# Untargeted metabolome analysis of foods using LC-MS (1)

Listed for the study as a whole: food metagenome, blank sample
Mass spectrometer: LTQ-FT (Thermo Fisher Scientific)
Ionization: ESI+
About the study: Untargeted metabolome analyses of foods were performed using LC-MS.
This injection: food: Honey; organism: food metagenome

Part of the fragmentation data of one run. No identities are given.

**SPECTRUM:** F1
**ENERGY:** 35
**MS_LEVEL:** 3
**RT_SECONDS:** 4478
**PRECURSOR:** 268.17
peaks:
94.0633 | 3
212.0973 | 100
212.9574 | 6

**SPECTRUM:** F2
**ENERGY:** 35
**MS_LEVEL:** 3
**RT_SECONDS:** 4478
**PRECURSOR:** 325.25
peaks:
95.1243 | 7
108.8795 | 10
121.2726 | 8
149.0945 | 14
169.1669 | 8
225.2288 | 10
247.2545 | 36
251.2381 | 7
269.2980 | 7
307.2805 | 100

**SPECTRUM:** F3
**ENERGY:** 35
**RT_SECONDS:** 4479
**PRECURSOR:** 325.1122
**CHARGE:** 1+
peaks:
144.9594 | 5
162.8139 | 9
247.1410 | 4
259.1549 | 8
268.1599 | 79
269.2783 | 68
271.0753 | 34
288.8353 | 100
302.7017 | 4
307.1298 | 42

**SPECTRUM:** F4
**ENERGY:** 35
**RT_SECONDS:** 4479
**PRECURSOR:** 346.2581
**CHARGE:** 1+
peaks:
185.0272 | 78
223.2063 | 50
235.2215 | 71
239.2482 | 38
293.2011 | 81
310.9187 | 100
314.6907 | 39
317.1869 | 55
329.2255 | 69
343.3961 | 62

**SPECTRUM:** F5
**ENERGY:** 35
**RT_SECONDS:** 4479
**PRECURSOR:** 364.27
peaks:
195.1429 | 50
203.0991 | 38
223.2409 | 32
252.1300 | 32
274.2072 | 67
275.0016 | 44
290.3576 | 49
328.7382 | 39
332.8534 | 41
346.8271 | 100

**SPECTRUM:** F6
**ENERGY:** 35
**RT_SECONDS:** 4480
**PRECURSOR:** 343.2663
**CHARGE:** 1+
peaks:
307.3134 | 2
325.3400 | 100

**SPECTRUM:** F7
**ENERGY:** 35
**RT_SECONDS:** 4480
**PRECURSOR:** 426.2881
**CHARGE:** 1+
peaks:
143.9257 | 18
167.0251 | 20
230.2522 | 26
292.1956 | 27
352.3086 | 21
366.6992 | 27
384.2942 | 22
407.8241 | 29
408.4643 | 100
411.3607 | 17

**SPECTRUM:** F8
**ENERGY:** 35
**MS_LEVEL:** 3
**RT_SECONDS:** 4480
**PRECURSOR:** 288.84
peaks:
129.1046 | 13
201.0618 | 28
229.3084 | 100
241.1438 | 60
259.1727 | 52
261.3530 | 31

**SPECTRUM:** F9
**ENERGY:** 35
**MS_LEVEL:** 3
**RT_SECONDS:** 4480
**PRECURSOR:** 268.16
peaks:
212.1632 | 100
252.1203 | 2

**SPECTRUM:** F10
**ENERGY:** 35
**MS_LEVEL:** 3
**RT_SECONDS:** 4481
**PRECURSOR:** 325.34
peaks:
125.0991 | 12
129.0470 | 13
151.0273 | 17
162.4882 | 11
166.8111 | 13
171.0263 | 22
183.1034 | 13
196.8773 | 18
247.2688 | 72
307.2680 | 100

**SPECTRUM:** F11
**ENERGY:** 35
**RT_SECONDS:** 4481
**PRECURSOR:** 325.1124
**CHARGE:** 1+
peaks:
144.9559 | 15
154.9498 | 15
253.0308 | 18
258.9434 | 35
268.0942 | 43
269.1593 | 79
271.2588 | 17
288.2786 | 28
288.9885 | 100
307.2776 | 30

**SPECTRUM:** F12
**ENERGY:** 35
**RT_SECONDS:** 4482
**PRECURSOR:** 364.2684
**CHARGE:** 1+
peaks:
187.1660 | 25
202.9579 | 48
238.2370 | 32
252.1438 | 21
274.0612 | 58
275.2702 | 91
305.0167 | 30
333.1332 | 33
346.2058 | 100
347.2024 | 48

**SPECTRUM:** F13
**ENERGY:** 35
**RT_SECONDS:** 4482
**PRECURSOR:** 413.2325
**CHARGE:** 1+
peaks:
251.0145 | 10
265.1911 | 14
269.1183 | 14
271.1356 | 10
285.0662 | 31
311.2499 | 10
319.2628 | 13
367.2149 | 13
377.3910 | 20
395.2685 | 100

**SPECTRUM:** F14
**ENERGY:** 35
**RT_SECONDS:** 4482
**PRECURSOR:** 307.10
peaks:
127.1121 | 22
145.0158 | 72
147.9860 | 15
192.9601 | 6
220.2413 | 14
225.2238 | 6
264.8973 | 12
271.0395 | 30
279.2130 | 17
289.0465 | 100

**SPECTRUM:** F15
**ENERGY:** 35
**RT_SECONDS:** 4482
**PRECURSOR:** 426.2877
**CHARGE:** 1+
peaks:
142.9924 | 13
177.1292 | 20
272.9642 | 15
337.3340 | 18
344.8073 | 16
362.1538 | 44
366.4364 | 58
368.4157 | 36
404.3307 | 13
408.0522 | 100

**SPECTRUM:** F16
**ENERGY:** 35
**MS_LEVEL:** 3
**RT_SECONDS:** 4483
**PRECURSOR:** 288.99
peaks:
154.8737 | 30
162.6944 | 43
240.9497 | 95
252.9763 | 100
271.2076 | 97

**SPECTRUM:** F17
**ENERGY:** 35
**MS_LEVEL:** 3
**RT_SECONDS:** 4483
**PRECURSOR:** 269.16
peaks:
185.1880 | 3
212.0972 | 24
213.1132 | 100
253.1575 | 10

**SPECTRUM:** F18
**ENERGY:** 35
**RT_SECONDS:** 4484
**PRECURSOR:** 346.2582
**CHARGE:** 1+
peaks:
138.1590 | 39
182.8592 | 33
197.1711 | 42
232.9793 | 39
241.2445 | 100
253.2012 | 53
275.2995 | 51
293.3662 | 85
310.1445 | 99
329.2328 | 98

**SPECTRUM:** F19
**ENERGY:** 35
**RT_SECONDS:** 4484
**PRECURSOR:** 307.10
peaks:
144.8578 | 60
168.8302 | 15
207.0699 | 16
210.9197 | 13
212.7650 | 10
229.0350 | 56
243.1202 | 33
271.1705 | 31
289.0052 | 100
298.0916 | 31

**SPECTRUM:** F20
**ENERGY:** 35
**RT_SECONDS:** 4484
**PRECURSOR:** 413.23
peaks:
164.0910 | 26
168.8990 | 29
227.2715 | 34
237.0556 | 29
271.1343 | 33
297.2827 | 29
312.9911 | 30
325.1848 | 39
339.8506 | 25
395.4730 | 100

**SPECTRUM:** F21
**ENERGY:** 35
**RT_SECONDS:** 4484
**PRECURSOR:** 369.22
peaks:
239.1358 | 15
241.1930 | 11
253.1663 | 7
267.2336 | 15
281.2070 | 23
283.2969 | 13
295.1950 | 10
309.2688 | 31
327.0974 | 9
351.3418 | 100

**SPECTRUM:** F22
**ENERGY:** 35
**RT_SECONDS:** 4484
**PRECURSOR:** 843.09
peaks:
499.0395 | 100
535.6342 | 55
615.5084 | 77

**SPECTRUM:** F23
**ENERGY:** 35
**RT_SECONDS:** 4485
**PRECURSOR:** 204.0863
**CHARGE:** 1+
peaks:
95.9356 | 19
113.9619 | 76
126.0235 | 23
137.9512 | 26
143.9827 | 14
150.0537 | 8
156.0347 | 21
161.8899 | 4
167.9425 | 100
185.9929 | 38

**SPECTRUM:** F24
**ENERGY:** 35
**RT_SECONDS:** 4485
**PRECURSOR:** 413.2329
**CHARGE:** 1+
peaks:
227.0647 | 13
234.9967 | 20
241.1497 | 25
257.1823 | 23
265.3066 | 31
271.1465 | 36
285.2242 | 45
296.2401 | 24
319.2979 | 14
395.1762 | 100

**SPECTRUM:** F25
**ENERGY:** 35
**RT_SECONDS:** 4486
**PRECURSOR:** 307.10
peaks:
144.9962 | 48
171.1386 | 9
181.0553 | 11
201.0055 | 14
251.2519 | 9
260.2584 | 9
261.2122 | 11
271.1960 | 36
279.0207 | 8
289.0862 | 100

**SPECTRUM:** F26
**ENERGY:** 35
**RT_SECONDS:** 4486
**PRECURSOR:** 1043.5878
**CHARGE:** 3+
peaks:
1910.2205 | 49
1925.0690 | 23
1962.7394 | 26
1965.6862 | 15
1968.5448 | 19
1971.0731 | 18
1973.1134 | 22
1988.7452 | 37
1992.7245 | 100
1999.6239 | 24

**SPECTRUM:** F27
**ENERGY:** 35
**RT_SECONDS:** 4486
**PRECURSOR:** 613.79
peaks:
296.2384 | 100
338.3969 | 61
347.0637 | 79
442.4847 | 68
453.4346 | 45
459.4888 | 47
471.0056 | 85
472.0504 | 82
527.5794 | 47
595.9102 | 70

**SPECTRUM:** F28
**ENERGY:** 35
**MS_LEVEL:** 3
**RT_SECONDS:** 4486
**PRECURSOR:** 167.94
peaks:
83.9783 | 3
85.0160 | 11
110.0135 | 41
122.0846 | 6
124.0789 | 6
125.9604 | 70
126.8112 | 14
137.7615 | 8
139.9322 | 4
149.9612 | 100

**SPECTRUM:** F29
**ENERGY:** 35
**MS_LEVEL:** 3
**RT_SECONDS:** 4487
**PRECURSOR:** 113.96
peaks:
95.9164 | 100

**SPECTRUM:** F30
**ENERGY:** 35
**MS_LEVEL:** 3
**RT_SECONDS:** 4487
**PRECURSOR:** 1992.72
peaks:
1941.3469 | 15
1947.8596 | 13
1948.5417 | 13
1951.4351 | 15
1969.8704 | 21
1971.1326 | 22
1983.5471 | 21
1985.1086 | 19
1986.9321 | 57
1988.8660 | 100

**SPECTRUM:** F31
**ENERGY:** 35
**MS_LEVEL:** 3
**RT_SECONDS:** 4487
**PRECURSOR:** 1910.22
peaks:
1773.1145 | 8
1807.7249 | 5
1835.3250 | 5
1842.5337 | 8
1847.4539 | 5
1855.0518 | 9
1874.9810 | 18
1881.7971 | 20
1884.6157 | 10
1904.9993 | 100

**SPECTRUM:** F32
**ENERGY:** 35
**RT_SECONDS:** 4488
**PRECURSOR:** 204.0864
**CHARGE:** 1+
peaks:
95.8726 | 16
113.9648 | 75
125.9827 | 20
138.0087 | 33
143.9344 | 24
145.0941 | 5
150.0235 | 9
155.9184 | 29
168.0021 | 100
185.9552 | 43

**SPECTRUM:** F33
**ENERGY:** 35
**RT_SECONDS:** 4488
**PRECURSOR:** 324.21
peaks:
212.1693 | 2
249.2380 | 2
268.1617 | 100

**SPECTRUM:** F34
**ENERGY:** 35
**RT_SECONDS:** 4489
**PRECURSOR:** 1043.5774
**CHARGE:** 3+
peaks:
1864.1702 | 31
1940.4237 | 27
1966.4496 | 28
1974.6610 | 47
1977.1438 | 29
1981.4822 | 83
1984.0325 | 100
1985.9984 | 46
1987.9362 | 90
1999.5992 | 87

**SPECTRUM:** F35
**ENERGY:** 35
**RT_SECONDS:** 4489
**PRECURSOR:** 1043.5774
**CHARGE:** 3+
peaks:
1910.2999 | 18
1930.9430 | 12
1936.9406 | 11
1938.8622 | 10
1960.5414 | 17
1964.7650 | 21
1966.7482 | 14
1973.6315 | 12
1984.9172 | 11
1985.5968 | 100

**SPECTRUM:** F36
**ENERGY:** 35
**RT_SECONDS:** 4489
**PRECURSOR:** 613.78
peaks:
259.1597 | 29
357.4088 | 33
426.2849 | 43
449.9780 | 62
451.2317 | 34
461.1521 | 40
478.1137 | 39
541.4431 | 100
577.3524 | 38
595.3307 | 85

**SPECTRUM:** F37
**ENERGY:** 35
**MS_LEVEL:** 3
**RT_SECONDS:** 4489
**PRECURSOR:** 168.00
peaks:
109.8669 | 100
123.8973 | 4
125.9412 | 59
126.9514 | 12
138.0501 | 22
150.0668 | 81

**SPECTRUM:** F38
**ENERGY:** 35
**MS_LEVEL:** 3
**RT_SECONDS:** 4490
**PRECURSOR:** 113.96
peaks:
95.9342 | 100

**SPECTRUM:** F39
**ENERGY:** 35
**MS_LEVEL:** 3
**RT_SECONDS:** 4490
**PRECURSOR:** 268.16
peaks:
212.0928 | 100
252.1032 | 9

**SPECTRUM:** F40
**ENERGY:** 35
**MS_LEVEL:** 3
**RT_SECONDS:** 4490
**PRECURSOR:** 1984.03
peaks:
1908.3062 | 40
1921.3354 | 36
1924.2974 | 51
1929.9888 | 48
1933.6521 | 49
1963.4414 | 67
1964.2771 | 52
1977.6423 | 52
1978.3826 | 100
1981.6375 | 43

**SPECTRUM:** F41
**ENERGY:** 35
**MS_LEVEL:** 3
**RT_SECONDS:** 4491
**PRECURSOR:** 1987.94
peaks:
1906.9851 | 7
1924.6208 | 15
1952.7493 | 5
1961.4167 | 7
1967.4290 | 31
1972.6211 | 9
1974.7610 | 14
1980.4722 | 100
1984.7393 | 29
1986.0442 | 51

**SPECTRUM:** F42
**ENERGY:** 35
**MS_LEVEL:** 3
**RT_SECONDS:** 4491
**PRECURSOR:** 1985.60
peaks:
1920.7283 | 9
1922.4526 | 29
1926.8367 | 12
1932.5898 | 11
1937.6499 | 9
1946.4585 | 13
1952.9998 | 27
1956.8401 | 100
1971.9861 | 8
1979.6204 | 17

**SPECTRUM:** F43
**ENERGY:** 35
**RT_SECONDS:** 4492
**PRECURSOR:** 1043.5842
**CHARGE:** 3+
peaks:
1898.9329 | 37
1930.8588 | 40
1937.3881 | 26
1939.6918 | 100
1964.2303 | 15
1970.9446 | 96
1974.9130 | 23
1979.8514 | 23
1983.3243 | 30
1990.3689 | 22

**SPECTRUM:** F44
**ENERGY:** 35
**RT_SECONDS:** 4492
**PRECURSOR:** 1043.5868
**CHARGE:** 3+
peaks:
1835.7972 | 19
1885.0725 | 26
1902.4032 | 25
1906.7474 | 19
1915.6632 | 41
1936.8749 | 18
1958.6688 | 24
1992.0012 | 34
1994.8966 | 100
1996.9640 | 22

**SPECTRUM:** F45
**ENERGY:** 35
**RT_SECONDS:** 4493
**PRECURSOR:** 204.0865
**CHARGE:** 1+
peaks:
95.8776 | 21
113.9789 | 58
125.9975 | 19
126.9711 | 4
138.0777 | 28
144.0529 | 13
149.9781 | 9
155.9241 | 22
167.9061 | 100
186.0780 | 29

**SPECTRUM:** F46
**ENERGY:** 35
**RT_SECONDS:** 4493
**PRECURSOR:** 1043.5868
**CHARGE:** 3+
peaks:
1884.0427 | 17
1899.5222 | 20
1946.4410 | 19
1958.0446 | 11
1966.6832 | 11
1979.4481 | 9
1986.3925 | 13
1997.1906 | 35
1998.9784 | 11
1999.9933 | 100

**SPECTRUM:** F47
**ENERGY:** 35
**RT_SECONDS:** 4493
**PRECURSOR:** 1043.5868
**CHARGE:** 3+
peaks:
1932.6517 | 55
1933.7043 | 51
1935.0017 | 51
1945.9020 | 48
1970.2465 | 100
1976.2620 | 55
1978.6863 | 91
1992.3451 | 51
1993.6969 | 52
1997.8851 | 79

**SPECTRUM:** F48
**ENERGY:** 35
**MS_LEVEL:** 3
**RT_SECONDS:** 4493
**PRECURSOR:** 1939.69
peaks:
1634.2449 | 16
1887.6638 | 100
1899.7786 | 30
1914.9626 | 15
1915.6116 | 21
1917.1890 | 14
1924.1021 | 23
1928.0776 | 25
1928.8774 | 18
1935.1914 | 13

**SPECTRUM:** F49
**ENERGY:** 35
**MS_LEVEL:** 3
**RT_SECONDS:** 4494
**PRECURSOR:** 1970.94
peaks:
1838.6768 | 14
1841.2351 | 25
1845.1309 | 16
1858.0928 | 30
1890.2214 | 65
1902.5654 | 16
1919.6165 | 18
1934.6877 | 100
1964.0142 | 22
1966.4429 | 82

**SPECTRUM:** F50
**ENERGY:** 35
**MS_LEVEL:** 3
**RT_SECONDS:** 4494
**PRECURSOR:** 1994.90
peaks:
1875.3442 | 10
1930.3225 | 11
1931.9939 | 10
1942.5742 | 10
1957.0681 | 37
1960.1121 | 26
1961.3601 | 97
1977.0815 | 13
1981.7915 | 13
1987.4221 | 100

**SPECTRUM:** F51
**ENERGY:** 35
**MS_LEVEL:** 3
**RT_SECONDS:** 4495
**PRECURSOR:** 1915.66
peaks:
1801.6733 | 7
1816.5503 | 5
1837.6104 | 4
1847.2849 | 5
1863.8101 | 4
1878.4897 | 3
1879.8328 | 5
1891.3984 | 3
1898.8884 | 9
1908.6709 | 100

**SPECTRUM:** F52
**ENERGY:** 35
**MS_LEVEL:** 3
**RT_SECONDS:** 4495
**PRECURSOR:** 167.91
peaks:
97.9882 | 5
110.0282 | 100
125.9209 | 79
149.9733 | 21

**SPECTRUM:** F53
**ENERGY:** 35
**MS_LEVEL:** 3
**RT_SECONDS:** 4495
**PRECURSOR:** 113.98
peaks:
95.9097 | 100

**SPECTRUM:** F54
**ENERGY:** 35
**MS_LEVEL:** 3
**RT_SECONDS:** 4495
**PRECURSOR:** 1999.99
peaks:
1881.7944 | 15
1928.1990 | 67
1949.4006 | 22
1960.5596 | 21
1970.8547 | 15
1974.9517 | 27
1981.9675 | 100
1989.4148 | 29
1991.8909 | 35
1993.6646 | 46

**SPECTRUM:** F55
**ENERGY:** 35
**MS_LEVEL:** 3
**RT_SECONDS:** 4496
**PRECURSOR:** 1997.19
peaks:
1944.7563 | 30
1965.7053 | 36
1967.3313 | 35
1976.7712 | 39
1977.7185 | 39
1980.8677 | 50
1985.6472 | 32
1990.5168 | 100
1992.8599 | 41
1993.5823 | 79

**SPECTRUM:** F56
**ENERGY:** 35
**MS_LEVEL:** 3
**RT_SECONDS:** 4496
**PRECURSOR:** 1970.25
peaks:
1789.5771 | 29
1853.6101 | 70
1896.0991 | 31
1919.7764 | 100
1942.7400 | 17
1945.6003 | 17
1953.6736 | 22
1954.9756 | 48
1958.4922 | 18
1963.7346 | 31

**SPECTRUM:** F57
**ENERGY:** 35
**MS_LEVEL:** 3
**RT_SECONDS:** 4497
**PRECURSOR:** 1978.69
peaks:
1905.5127 | 31
1925.9631 | 21
1929.3337 | 27
1931.2751 | 23
1935.7585 | 92
1943.9146 | 100
1955.7290 | 49
1956.4773 | 20
1958.2878 | 26
1965.4492 | 36

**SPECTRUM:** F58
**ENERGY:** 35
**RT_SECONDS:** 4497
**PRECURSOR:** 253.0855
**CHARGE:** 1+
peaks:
129.0608 | 23
150.9954 | 70
152.0948 | 16
166.0034 | 11
193.0315 | 24
197.1379 | 24
198.8907 | 11
225.2128 | 23
235.2477 | 100
238.0117 | 23

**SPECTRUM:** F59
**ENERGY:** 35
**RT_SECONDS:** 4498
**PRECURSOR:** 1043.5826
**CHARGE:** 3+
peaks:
1918.3010 | 18
1931.0536 | 25
1936.3590 | 11
1964.4060 | 35
1965.3215 | 16
1970.4456 | 35
1986.6947 | 100
1991.0632 | 11
1992.3264 | 17
1996.4681 | 22

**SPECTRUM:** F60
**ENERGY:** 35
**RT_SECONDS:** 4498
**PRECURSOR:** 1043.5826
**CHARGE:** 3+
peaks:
1868.8414 | 100
1888.7889 | 47
1913.4264 | 87
1927.1251 | 61
1971.4564 | 54
1980.1290 | 41
1982.3944 | 52
1985.4792 | 36
1994.6936 | 47
1997.3961 | 35

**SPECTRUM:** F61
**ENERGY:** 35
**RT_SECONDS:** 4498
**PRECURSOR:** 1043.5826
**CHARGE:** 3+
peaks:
1919.9667 | 6
1932.5153 | 20
1945.9374 | 9
1953.7086 | 47
1964.6168 | 7
1969.7977 | 8
1977.1505 | 17
1982.2423 | 100
1991.9348 | 46
1996.6068 | 5

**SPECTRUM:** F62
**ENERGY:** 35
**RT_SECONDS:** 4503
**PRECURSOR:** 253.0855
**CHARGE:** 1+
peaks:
150.9834 | 100
169.0047 | 10
197.2268 | 10
211.1111 | 7
217.0189 | 32
223.0281 | 5
225.1937 | 20
235.1929 | 52
238.2200 | 39
243.9593 | 7

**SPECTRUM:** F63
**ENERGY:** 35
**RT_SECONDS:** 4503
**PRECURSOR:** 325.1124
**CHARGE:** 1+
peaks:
144.9119 | 7
162.8642 | 12
228.8759 | 6
247.1528 | 5
253.0165 | 8
268.1878 | 50
269.2476 | 75
271.1046 | 24
289.0247 | 100
307.0677 | 30

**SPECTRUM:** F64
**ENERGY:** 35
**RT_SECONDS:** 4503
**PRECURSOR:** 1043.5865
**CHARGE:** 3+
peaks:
1918.6725 | 16
1919.3595 | 27
1937.8439 | 63
1943.2914 | 9
1945.8671 | 16
1953.6312 | 100
1962.8334 | 7
1971.7810 | 10
1983.5092 | 34
1986.5784 | 15

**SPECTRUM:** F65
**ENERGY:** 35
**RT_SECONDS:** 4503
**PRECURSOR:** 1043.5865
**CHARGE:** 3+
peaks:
1014.0127 | 8
1924.2987 | 8
1927.4563 | 14
1960.1121 | 7
1978.8353 | 37
1981.6726 | 100
1985.7091 | 56
1987.9186 | 34
1992.8513 | 13
1993.9750 | 25

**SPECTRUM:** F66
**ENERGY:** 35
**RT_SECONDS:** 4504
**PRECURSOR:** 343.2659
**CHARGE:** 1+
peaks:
271.1536 | 3
289.8000 | 3
307.3043 | 7
325.2638 | 100
326.1071 | 2
334.3841 | 2

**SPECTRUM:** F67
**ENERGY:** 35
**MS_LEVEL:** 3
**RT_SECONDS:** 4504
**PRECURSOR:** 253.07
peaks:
225.1766 | 100

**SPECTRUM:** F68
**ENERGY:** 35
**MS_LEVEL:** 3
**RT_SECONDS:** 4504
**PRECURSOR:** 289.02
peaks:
139.6797 | 35
164.8420 | 17
187.0517 | 43
192.9648 | 17
204.6703 | 11
223.0482 | 33
243.1769 | 19
253.0413 | 29
271.0869 | 100

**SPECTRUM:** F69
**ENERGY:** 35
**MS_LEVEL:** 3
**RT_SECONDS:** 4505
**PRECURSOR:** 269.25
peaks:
212.1708 | 42
213.1002 | 100
232.5729 | 7
253.2017 | 5

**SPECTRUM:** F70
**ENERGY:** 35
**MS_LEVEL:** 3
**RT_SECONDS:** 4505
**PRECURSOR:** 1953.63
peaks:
1872.1675 | 10
1902.1311 | 17
1905.0154 | 20
1922.3137 | 33
1923.2410 | 15
1926.1982 | 8
1930.1946 | 28
1932.2571 | 100
1935.9905 | 8
1944.1072 | 9

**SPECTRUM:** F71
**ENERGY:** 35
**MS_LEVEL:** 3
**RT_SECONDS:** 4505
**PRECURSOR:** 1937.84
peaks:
1726.7678 | 53
1887.4124 | 37
1894.8533 | 65
1898.3850 | 43
1902.0110 | 60
1905.6704 | 62
1917.2893 | 88
1919.7385 | 40
1929.6104 | 100
1934.5237 | 66

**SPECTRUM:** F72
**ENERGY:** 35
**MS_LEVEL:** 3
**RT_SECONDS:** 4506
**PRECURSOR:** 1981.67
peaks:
1879.9270 | 14
1911.3193 | 29
1912.6423 | 33
1919.0076 | 21
1926.5659 | 15
1936.4934 | 100
1949.8630 | 95
1952.0374 | 14
1972.3279 | 11
1973.6548 | 52

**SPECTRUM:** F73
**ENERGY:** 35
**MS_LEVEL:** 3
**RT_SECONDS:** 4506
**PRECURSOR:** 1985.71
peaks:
1908.4368 | 46
1932.3650 | 36
1940.9653 | 41
1948.3821 | 62
1957.5774 | 44
1965.4109 | 100
1967.4004 | 33
1970.3738 | 32
1971.1433 | 31
1978.7859 | 39

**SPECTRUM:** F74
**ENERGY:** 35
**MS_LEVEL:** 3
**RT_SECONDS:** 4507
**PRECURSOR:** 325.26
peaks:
151.0859 | 6
169.0164 | 15
182.9190 | 6
187.0304 | 8
197.1164 | 10
225.2375 | 7
243.1164 | 6
247.1316 | 41
279.0827 | 6
307.3365 | 100

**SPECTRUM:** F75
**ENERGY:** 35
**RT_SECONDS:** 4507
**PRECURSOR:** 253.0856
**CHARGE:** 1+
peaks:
126.9656 | 12
150.9511 | 100
178.9326 | 13
197.1982 | 14
207.1718 | 13
211.0784 | 10
217.0190 | 35
225.0210 | 12
235.0549 | 74
238.0519 | 16

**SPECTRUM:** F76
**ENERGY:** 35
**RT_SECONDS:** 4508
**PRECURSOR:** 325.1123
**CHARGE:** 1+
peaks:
126.8369 | 6
162.8517 | 16
241.0134 | 7
253.1147 | 5
258.8094 | 4
268.1925 | 100
269.2530 | 70
270.9427 | 18
288.9696 | 95
307.2079 | 43

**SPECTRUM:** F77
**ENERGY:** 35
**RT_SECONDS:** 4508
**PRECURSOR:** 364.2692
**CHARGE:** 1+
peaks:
133.0884 | 23
152.9465 | 29
203.0204 | 46
211.1149 | 22
238.2225 | 28
275.0171 | 38
328.8134 | 100
346.2195 | 75
347.3232 | 27
355.2432 | 50

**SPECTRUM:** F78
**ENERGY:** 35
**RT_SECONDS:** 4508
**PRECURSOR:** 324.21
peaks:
212.1762 | 3
268.1439 | 100

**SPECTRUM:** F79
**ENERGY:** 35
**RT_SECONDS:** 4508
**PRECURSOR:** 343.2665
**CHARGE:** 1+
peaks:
125.0034 | 3
307.3298 | 2
325.2778 | 100

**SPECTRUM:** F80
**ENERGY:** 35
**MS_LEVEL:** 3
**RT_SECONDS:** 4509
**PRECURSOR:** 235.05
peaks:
136.9658 | 20
154.2683 | 37
184.1622 | 15
191.1927 | 100
193.1474 | 12
206.9253 | 8
216.9617 | 80
218.1647 | 15

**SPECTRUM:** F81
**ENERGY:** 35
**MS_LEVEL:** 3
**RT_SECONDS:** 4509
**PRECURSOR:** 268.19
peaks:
156.1070 | 3
185.1761 | 3
212.0394 | 100
213.1998 | 6

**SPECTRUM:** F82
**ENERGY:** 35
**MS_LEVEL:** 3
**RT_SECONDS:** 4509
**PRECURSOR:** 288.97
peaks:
270.9726 | 100

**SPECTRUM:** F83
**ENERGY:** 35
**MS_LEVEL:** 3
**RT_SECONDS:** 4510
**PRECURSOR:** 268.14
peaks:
166.0185 | 3
184.0211 | 3
212.0992 | 100
252.3096 | 7

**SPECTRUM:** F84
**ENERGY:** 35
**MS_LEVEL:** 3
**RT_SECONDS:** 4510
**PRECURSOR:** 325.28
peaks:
109.0333 | 9
137.1572 | 10
154.9764 | 15
156.8741 | 14
197.1862 | 21
215.3141 | 10
227.0435 | 10
241.4353 | 13
247.2887 | 39
307.2886 | 100

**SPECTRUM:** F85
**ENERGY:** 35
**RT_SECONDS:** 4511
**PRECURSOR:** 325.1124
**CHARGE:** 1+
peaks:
216.9237 | 4
246.8830 | 5
252.7920 | 4
268.1991 | 60
269.2620 | 59
270.3317 | 7
271.0696 | 20
284.0183 | 2
288.9173 | 100
307.1357 | 18

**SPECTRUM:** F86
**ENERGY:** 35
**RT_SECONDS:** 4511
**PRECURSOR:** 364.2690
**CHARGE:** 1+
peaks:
151.1190 | 16
165.1743 | 17
203.1354 | 48
208.9804 | 13
275.1182 | 30
320.1624 | 18
321.0590 | 11
346.3266 | 100
347.2078 | 39
354.8039 | 18

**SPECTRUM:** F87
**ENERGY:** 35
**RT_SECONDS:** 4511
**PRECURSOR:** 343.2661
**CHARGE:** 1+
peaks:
307.1971 | 3
325.3209 | 100

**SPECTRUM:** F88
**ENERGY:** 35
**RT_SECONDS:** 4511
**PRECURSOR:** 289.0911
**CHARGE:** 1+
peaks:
126.9702 | 80
144.9936 | 21
199.0348 | 11
205.1927 | 7
222.9784 | 13
253.0392 | 37
261.1039 | 11
271.1406 | 100
280.2528 | 14
280.9717 | 9

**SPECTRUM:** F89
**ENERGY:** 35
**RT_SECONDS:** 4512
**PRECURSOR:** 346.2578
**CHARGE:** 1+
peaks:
108.9778 | 15
185.0762 | 14
207.0794 | 13
232.1616 | 14
241.2341 | 21
256.2300 | 42
279.1817 | 36
311.0165 | 44
318.3896 | 17
328.0908 | 100

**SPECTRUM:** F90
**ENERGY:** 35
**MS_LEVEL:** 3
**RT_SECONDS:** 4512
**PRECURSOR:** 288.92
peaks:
160.9273 | 85
162.5701 | 100
186.9421 | 16
210.8894 | 46
253.1278 | 14
271.0129 | 96

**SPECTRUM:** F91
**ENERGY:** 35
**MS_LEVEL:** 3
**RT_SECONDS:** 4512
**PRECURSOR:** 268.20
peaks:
184.2288 | 2
212.0553 | 100
252.0742 | 2

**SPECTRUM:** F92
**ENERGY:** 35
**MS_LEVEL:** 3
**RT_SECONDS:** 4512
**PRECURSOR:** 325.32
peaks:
121.1247 | 18
123.0961 | 22
134.9920 | 15
144.9156 | 19
163.0184 | 13
165.2012 | 23
168.9975 | 24
225.3853 | 18
247.2557 | 41
307.3854 | 100

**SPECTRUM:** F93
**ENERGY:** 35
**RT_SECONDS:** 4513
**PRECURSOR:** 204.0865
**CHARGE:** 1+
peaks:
83.9156 | 4
95.8884 | 18
113.9421 | 69
125.9945 | 22
138.0216 | 34
143.9391 | 23
149.9675 | 10
155.9436 | 35
168.0125 | 100
186.0472 | 32

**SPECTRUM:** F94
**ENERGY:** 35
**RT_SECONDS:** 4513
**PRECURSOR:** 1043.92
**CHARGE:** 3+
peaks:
1794.1404 | 15
1881.1067 | 20
1938.9630 | 18
1957.8793 | 19
1967.1542 | 24
1974.2537 | 36
1975.2708 | 18
1980.1578 | 15
1987.7634 | 100
1996.7491 | 51

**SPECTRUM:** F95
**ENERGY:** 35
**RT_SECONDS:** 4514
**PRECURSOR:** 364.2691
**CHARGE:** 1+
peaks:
110.9155 | 29
147.1325 | 31
179.1973 | 49
250.0196 | 36
275.1867 | 84
283.0916 | 37
283.7485 | 49
329.1364 | 30
346.2087 | 100
347.2421 | 53

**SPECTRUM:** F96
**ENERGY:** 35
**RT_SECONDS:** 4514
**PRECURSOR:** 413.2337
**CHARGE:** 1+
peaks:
204.9331 | 19
227.1380 | 25
271.2483 | 56
277.3400 | 24
279.2996 | 17
281.2794 | 30
299.1584 | 48
325.1021 | 17
353.1982 | 19
395.3575 | 100

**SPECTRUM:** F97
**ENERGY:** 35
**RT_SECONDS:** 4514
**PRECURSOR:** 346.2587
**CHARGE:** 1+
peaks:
103.0954 | 19
221.0395 | 34
240.9524 | 33
293.2992 | 100
300.8529 | 17
309.9002 | 16
310.7956 | 39
328.3788 | 19
329.2242 | 29
337.3013 | 44

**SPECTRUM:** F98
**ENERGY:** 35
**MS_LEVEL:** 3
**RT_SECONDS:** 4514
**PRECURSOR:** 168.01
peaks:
107.9790 | 8
110.0296 | 100
122.1585 | 25
125.9216 | 77
126.8631 | 23
137.9808 | 18
149.9730 | 68

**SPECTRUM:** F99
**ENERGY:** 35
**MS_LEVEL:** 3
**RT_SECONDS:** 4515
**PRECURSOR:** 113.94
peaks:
95.9436 | 100

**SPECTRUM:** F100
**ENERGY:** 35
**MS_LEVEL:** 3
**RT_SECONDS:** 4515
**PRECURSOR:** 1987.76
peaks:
1879.5259 | 11
1898.1157 | 15
1934.3088 | 24
1936.7258 | 15
1949.5571 | 32
1953.2908 | 23
1961.3281 | 23
1975.4534 | 14
1978.1050 | 28
1980.0081 | 100
